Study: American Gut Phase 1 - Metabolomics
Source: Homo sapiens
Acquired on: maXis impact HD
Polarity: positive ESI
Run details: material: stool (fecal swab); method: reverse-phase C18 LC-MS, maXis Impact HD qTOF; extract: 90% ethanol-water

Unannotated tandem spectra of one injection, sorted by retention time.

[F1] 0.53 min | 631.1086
153.040 18
175.023 100
176.024 7
193.031 18
327.056 66
328.057 5
343.022 6
346.099 3
361.042 3
485.572 3

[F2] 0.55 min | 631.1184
153.041 12
175.023 100
176.026 8
177.018 4
193.035 11
324.047 10
327.053 47
328.057 7
361.040 5
378.813 4

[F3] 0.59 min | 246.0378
86.095 11
113.034 10
131.082 9
132.098 8
135.939 11
142.814 11
199.999 7
202.033 9
222.990 10
246.040 100

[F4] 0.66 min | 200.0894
113.957 8
114.971 6
124.967 7
135.946 5
149.027 8
158.961 26
171.087 16
182.959 6
190.116 9
200.090 100

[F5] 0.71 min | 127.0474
84.961 28
85.047 4
110.023 27
127.050 100

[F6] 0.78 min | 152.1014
89.059 100
121.906 9
133.087 18

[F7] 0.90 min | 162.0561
74.952 7
118.941 5
126.090 5
134.057 16
145.928 9
151.036 10
159.823 8
162.055 100

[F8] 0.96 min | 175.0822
113.057 24
119.091 51
128.990 55
133.977 23
164.009 31
173.072 56
175.083 100

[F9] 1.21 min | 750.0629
129.052 100
132.057 9
484.555 10
487.268 9
495.881 8
539.997 8
612.068 11
644.009 12
645.007 10
705.975 8

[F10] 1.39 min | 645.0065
250.947 71
281.863 95
285.984 73
309.165 61
315.072 56
389.887 100
438.347 78
478.773 56
536.874 61
607.277 56

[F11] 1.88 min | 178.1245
84.958 6
93.069 4
119.050 37
121.050 9
139.978 6
144.962 4
158.042 13
178.124 100

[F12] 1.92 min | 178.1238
91.060 4
97.938 3
102.970 6
119.049 13
120.053 10
131.003 7
132.000 3
154.029 5
178.121 100

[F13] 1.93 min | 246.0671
100.076 41
143.123 55
145.017 33
145.094 42
177.047 63
183.108 39
187.056 47
246.067 100

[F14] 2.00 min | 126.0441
84.959 17
96.055 6
97.030 6
102.972 21
104.032 8
112.951 6
113.035 11
117.035 5
126.042 100

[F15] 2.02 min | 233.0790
99.043 11
130.049 18
174.907 15
180.055 21
181.037 13
186.112 13
212.950 14
216.029 16
231.082 57
233.081 100

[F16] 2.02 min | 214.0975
89.059 32
126.044 45
134.094 16
135.039 15
177.101 20
195.119 32
196.098 20
196.125 100
197.127 22
214.101 91

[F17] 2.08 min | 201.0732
135.946 6
146.960 8
155.973 5
158.960 15
161.049 16
172.936 6
201.072 100

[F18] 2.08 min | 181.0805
123.953 62
128.940 62
138.063 50
156.076 65
165.110 100
170.964 62
179.123 59

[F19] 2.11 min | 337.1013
187.086 34
216.088 38
218.013 9
244.997 12
245.093 51
291.098 44
292.106 12
300.367 10
335.168 14
337.103 100

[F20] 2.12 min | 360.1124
165.093 6
168.079 12
181.085 14
193.084 8
194.092 6
195.103 25
196.108 14
207.096 9
224.105 100
225.109 12

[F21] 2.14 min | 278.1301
112.085 5
116.070 14
125.875 7
136.078 9
167.922 6
194.095 6
259.114 100
260.118 9
276.164 7
278.127 42

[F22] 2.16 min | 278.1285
91.054 4
116.068 5
196.024 3
233.092 3
259.115 100
260.113 6
261.067 3
278.130 27

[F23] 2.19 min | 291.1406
103.067 5
129.052 5
187.058 9
220.094 5
240.908 5
251.997 5
275.150 6
289.086 8
289.175 11
291.140 100

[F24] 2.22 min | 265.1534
131.048 8
161.049 7
165.103 17
166.088 8
191.096 8
219.084 7
231.192 8
241.036 7
249.146 8
265.156 100

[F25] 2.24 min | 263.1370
86.097 5
132.101 5
261.131 100
263.136 27

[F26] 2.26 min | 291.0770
115.002 4
159.029 7
173.996 6
177.045 13
231.085 27
233.068 6
247.081 6
251.095 5
271.108 12
289.090 100

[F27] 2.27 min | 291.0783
108.087 3
133.019 4
219.030 4
231.084 5
232.086 6
272.111 4
289.089 100
291.081 35

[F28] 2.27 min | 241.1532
89.059 100
90.062 51
108.074 7
133.084 47
134.088 48
135.087 9
195.131 20
207.122 7
239.151 9
241.154 15

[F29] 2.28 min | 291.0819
165.113 5
188.075 4
195.066 4
213.121 5
221.068 4
231.089 9
245.081 5
289.089 100
289.162 7
291.080 42

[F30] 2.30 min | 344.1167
173.080 6
176.083 6
181.083 14
191.069 10
194.039 23
205.088 10
237.057 100
238.064 24
239.069 6
326.108 19

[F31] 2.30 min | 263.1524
86.095 9
87.045 8
131.070 9
178.995 7
193.164 8
194.014 7
204.109 6
232.028 7
239.022 6
261.131 100

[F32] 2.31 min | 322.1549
303.141 100
304.144 17
322.153 24

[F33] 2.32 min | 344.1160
179.016 9
194.039 11
205.083 8
206.087 18
207.014 11
237.056 100
238.062 26
239.057 8
297.151 7
326.111 6

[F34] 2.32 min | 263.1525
87.044 100
183.107 11
198.111 10
205.106 9
220.121 10
231.075 9
232.080 10
244.198 10
258.021 13
261.128 39

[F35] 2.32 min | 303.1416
103.048 10
145.100 10
149.031 8
206.005 8
214.154 7
216.135 7
283.046 9
286.176 9
301.033 7
303.142 100

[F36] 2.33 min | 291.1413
187.079 6
196.053 5
201.056 6
227.089 5
259.114 17
260.123 5
273.125 8
274.069 7
274.158 7
291.142 100

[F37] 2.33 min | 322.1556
164.070 3
303.140 100
304.146 12
322.157 36

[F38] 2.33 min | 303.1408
95.087 6
137.131 6
187.141 4
227.086 6
235.044 4
255.001 6
257.184 4
273.091 4
280.996 4
303.141 100

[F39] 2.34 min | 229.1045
128.070 6
135.948 8
141.108 8
147.021 8
163.946 7
181.945 10
185.890 6
193.158 7
204.954 7
229.106 100

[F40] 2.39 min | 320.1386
162.097 9
175.905 10
188.777 7
231.086 12
237.024 9
247.071 7
273.172 7
275.106 22
303.143 23
320.140 100

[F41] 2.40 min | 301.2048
89.060 23
133.086 24
177.112 13
283.175 100
284.178 16

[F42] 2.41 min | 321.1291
261.132 8
319.136 100
321.131 52

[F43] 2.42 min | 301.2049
89.060 27
133.086 27
177.112 13
195.122 3
239.149 3
283.175 100
284.179 14

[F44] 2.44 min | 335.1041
233.066 4
251.078 4
275.110 13
333.115 100
335.107 42

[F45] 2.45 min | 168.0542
84.959 4
113.040 4
126.044 15
139.031 3
139.052 12
143.996 3
146.045 3
148.058 6
151.101 4
168.054 100

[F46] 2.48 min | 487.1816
149.138 12
285.085 11
393.211 100
394.213 72
406.243 11
409.184 15
419.180 13
423.209 20
475.074 13
487.185 74

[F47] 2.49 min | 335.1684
89.022 2
127.074 2
130.084 2
275.114 3
276.158 2
294.050 3
303.140 23
304.148 6
333.116 21
335.166 100

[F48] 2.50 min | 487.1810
189.043 13
195.065 8
393.206 100
394.210 31
409.172 11
423.223 12
424.224 10
453.243 9
468.963 8
487.179 56

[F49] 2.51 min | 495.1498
89.056 3
127.091 3
128.068 3
158.090 3
239.084 5
375.200 6
395.219 2
493.166 5
493.278 3
495.147 100

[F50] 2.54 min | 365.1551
182.082 4
251.079 2
275.109 3
332.944 2
363.162 73
365.155 100

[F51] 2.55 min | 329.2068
89.060 97
90.064 7
133.086 100
134.089 10
177.112 42
178.116 6
221.138 8
239.149 8
283.174 7
327.201 86

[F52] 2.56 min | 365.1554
305.156 12
363.163 77
365.157 100

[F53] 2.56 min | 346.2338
89.060 43
133.086 44
134.090 5
177.112 17
183.078 12
221.137 5
327.201 100
328.204 33
329.207 4
344.228 6

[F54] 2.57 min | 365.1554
305.157 13
363.163 100
365.160 10

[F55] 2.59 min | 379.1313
145.017 5
189.042 4
221.071 4
233.072 5
251.077 4
277.096 7
319.137 15
321.126 5
377.142 100
379.132 93

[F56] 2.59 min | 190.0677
117.036 3
126.046 6
139.052 14
146.041 2
148.057 3
152.060 5
155.047 2
161.066 29
168.057 5
190.067 100

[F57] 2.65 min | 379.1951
126.044 3
165.097 4
227.183 3
247.082 4
282.979 3
320.140 3
348.330 3
377.141 27
377.190 5
379.194 100

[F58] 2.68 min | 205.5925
117.038 5
126.046 13
139.052 25
145.016 28
152.058 7
161.066 87
163.026 36
181.039 10
183.079 100
189.043 27

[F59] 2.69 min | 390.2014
89.060 39
133.086 37
177.112 19
205.091 12
221.138 5
327.202 4
371.228 100
372.231 22
373.231 5
388.254 16

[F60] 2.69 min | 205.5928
100.992 7
126.043 14
139.052 37
145.017 21
148.056 7
161.065 75
163.026 19
183.078 100
187.030 6
189.042 18

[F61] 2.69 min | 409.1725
349.183 9
407.189 100

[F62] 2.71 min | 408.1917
349.184 50
350.187 9
408.192 100

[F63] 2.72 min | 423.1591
233.069 6
305.157 3
321.118 3
363.162 20
364.171 4
421.167 100
423.162 64

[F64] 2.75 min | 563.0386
89.061 3
135.021 3
271.035 10
293.012 100
294.017 11
295.006 9
481.262 12

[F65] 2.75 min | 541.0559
108.044 4
156.012 42
157.014 5
271.032 100
272.034 14
273.029 10

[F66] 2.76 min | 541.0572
156.011 46
271.032 100
272.033 11
273.027 7

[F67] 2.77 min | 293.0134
129.103 4
145.047 4
152.059 4
193.140 4
199.092 4
227.107 12
241.128 4
274.199 5
291.133 8
293.014 100

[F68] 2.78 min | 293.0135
93.074 9
183.080 11
199.952 12
215.021 9
220.054 9
252.074 11
252.991 9
259.120 11
265.117 10
293.015 100

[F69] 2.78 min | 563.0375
133.084 21
156.010 19
164.063 12
271.035 26
287.169 11
293.011 100
293.146 12
294.014 24
295.006 12
308.971 16

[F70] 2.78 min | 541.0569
156.011 56
157.009 3
158.009 5
205.090 6
227.103 9
229.097 4
271.032 100
272.038 15
273.024 9
453.197 5

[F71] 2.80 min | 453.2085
174.114 1
230.249 1
251.080 1
270.028 1
277.096 1
349.188 1
375.445 1
393.209 1
451.214 18
453.210 100

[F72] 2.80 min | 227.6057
139.052 25
145.017 24
161.066 68
163.028 25
174.072 7
181.038 8
183.077 60
189.043 29
205.091 100
207.055 28

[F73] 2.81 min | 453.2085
393.210 10
451.214 100
453.210 28

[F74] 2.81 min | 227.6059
139.051 17
145.018 18
152.061 7
161.065 46
163.027 28
174.073 14
183.079 48
189.043 20
205.092 100
207.055 46

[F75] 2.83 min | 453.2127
393.210 11
451.215 100
453.215 8

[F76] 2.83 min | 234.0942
139.051 20
161.065 20
163.025 14
168.056 6
182.062 10
183.079 47
196.085 7
205.090 36
207.052 8
234.094 100

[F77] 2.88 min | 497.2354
116.070 1
233.075 1
241.046 1
333.148 1
408.163 1
479.969 1
495.242 23
497.237 100

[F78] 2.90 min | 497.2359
437.232 3
495.242 45
497.237 100

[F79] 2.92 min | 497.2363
437.236 12
495.241 100
497.239 15

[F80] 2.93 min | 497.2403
437.237 10
495.241 100
497.242 8

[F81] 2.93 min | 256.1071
139.052 18
146.040 24
161.066 44
182.063 11
183.078 27
218.097 11
227.104 16
233.067 13
251.083 15
256.106 100

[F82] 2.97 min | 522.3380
89.060 33
133.086 39
177.112 22
221.138 8
309.191 4
503.306 100
504.310 26
505.312 5
520.333 91
522.338 5

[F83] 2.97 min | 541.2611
164.071 1
182.078 1
239.050 1
437.264 1
445.101 1
451.215 1
493.240 1
539.268 13
541.263 100

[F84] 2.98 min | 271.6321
161.064 35
183.077 23
189.043 35
196.084 18
205.089 20
207.055 46
227.104 53
233.068 50
249.117 100
251.081 29

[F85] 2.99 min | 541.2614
539.269 35
541.262 100

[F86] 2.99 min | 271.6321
145.016 23
161.066 31
183.077 20
189.043 43
205.089 14
207.054 29
227.105 29
233.069 33
249.118 100
251.080 31

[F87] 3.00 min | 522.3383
89.060 32
133.086 38
177.112 21
221.138 8
271.131 5
503.306 100
504.309 24
505.311 5
520.333 94
522.340 5

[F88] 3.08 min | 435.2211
89.062 2
109.002 2
133.088 2
156.065 2
179.011 2
293.063 2
354.123 2
375.205 3
433.198 3
435.218 100

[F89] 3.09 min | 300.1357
145.021 11
147.038 55
152.060 20
159.049 13
160.047 22
181.063 21
182.059 16
226.088 18
271.137 12
300.133 100

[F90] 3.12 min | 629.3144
81.033 1
169.139 1
202.097 1
315.160 2
431.152 1
524.277 1
583.299 1
625.893 1
627.321 10
629.315 100

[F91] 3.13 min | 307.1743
89.060 100
102.065 5
133.086 49
144.077 46
166.090 23
177.112 23
182.079 5
188.103 21
189.060 4
221.136 10

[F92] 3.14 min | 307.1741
89.060 100
122.062 8
133.085 53
144.077 75
166.089 59
177.111 19
188.103 22
221.138 13
263.104 8
305.156 8

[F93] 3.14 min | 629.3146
569.315 3
627.322 54
629.315 100

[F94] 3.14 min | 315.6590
89.061 9
161.065 9
189.044 18
207.055 12
218.098 11
233.071 20
271.132 8
277.096 21
293.143 38
315.659 100

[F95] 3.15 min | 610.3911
89.060 19
133.086 23
177.112 10
221.138 3
591.359 44
592.363 13
608.385 100
610.391 7

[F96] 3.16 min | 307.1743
80.056 12
89.061 100
133.085 61
144.078 67
166.088 53
177.112 44
188.104 36
210.113 13
221.142 21
305.151 27

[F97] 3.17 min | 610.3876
89.060 25
133.086 26
177.112 11
221.138 4
591.359 48
592.364 13
608.385 100
610.392 7

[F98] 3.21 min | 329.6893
89.059 100
90.064 6
133.086 58
134.089 9
144.077 64
166.091 51
177.111 29
188.104 42
210.118 11
221.137 13

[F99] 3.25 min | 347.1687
80.056 15
89.060 100
102.069 17
124.081 8
133.085 58
155.100 38
177.110 44
221.139 18
340.209 10
347.166 30

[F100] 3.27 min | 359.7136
89.060 100
133.086 63
144.077 36
166.090 66
177.113 27
188.103 38
210.116 28
232.132 20
337.170 16
351.201 39
